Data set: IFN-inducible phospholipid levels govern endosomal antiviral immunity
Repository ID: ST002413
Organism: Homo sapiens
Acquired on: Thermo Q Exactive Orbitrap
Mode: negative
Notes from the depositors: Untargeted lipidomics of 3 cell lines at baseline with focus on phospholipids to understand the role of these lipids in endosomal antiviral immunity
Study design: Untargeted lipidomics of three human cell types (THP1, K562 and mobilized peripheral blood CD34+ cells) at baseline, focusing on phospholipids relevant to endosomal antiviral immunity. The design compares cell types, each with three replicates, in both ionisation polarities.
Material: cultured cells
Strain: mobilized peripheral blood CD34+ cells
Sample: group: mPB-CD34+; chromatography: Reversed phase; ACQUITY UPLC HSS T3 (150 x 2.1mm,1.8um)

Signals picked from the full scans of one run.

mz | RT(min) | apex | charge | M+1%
405.225 | 9.13 | 4.1e4 | 1 | 30
473.172 | 9.13 | 4.1e4 | 1 | 29
301.239 | 9.13 | 4.0e4 | - | -
659.550 | 9.13 | 3.9e4 | - | -
351.222 | 9.13 | 3.9e4 | - | -
511.475 | 9.13 | 3.7e4 | - | -
313.193 | 9.13 | 3.6e4 | - | -
417.181 | 9.13 | 2.9e4 | - | -
657.374 | 9.13 | 2.4e4 | - | -
432.194 | 9.13 | 2.4e4 | - | -
419.241 | 9.13 | 2.3e4 | - | -
422.216 | 9.13 | 2.0e4 | - | -
729.414 | 9.13 | 1.7e4 | - | -
771.460 | 9.13 | 1.6e4 | - | -
353.165 | 9.13 | 1.5e4 | - | -
176.895 | 9.13 | 1.5e4 | - | -
399.208 | 9.13 | 1.5e4 | - | -
553.178 | 9.13 | 1.5e4 | - | -
779.574 | 9.13 | 1.5e4 | - | -
395.196 | 9.13 | 1.1e4 | - | -
461.099 | 9.13 | 1.0e4 | - | -
437.145 | 9.13 | 9.9e3 | - | -
239.872 | 9.13 | 9.6e3 | - | -
236.871 | 9.13 | 9.5e3 | - | -
315.895 | 9.13 | 9.0e3 | - | -
269.177 | 9.13 | 7.3e3 | - | -
158.082 | 9.13 | 6.6e3 | - | -
295.265 | 9.13 | 5.8e3 | - | -
531.331 | 9.15 | 3.8e4 | - | -
238.871 | 9.15 | 1.8e4 | - | -
227.129 | 9.15 | 8.2e3 | - | -
506.293 | 9.15 | 8.0e3 | - | -
754.574 | 9.15 | 7.1e3 | - | -
519.151 | 9.15 | 6.7e3 | - | -
154.947 | 9.18 | 1.8e4 | - | -
421.301 | 9.18 | 8.1e3 | - | -
166.087 | 9.18 | 6.9e3 | - | -
239.060 | 9.20 | 3.4e4 | - | -
777.552 | 9.20 | 8.6e3 | - | -
393.287 | 9.22 | 1.6e4 | - | -
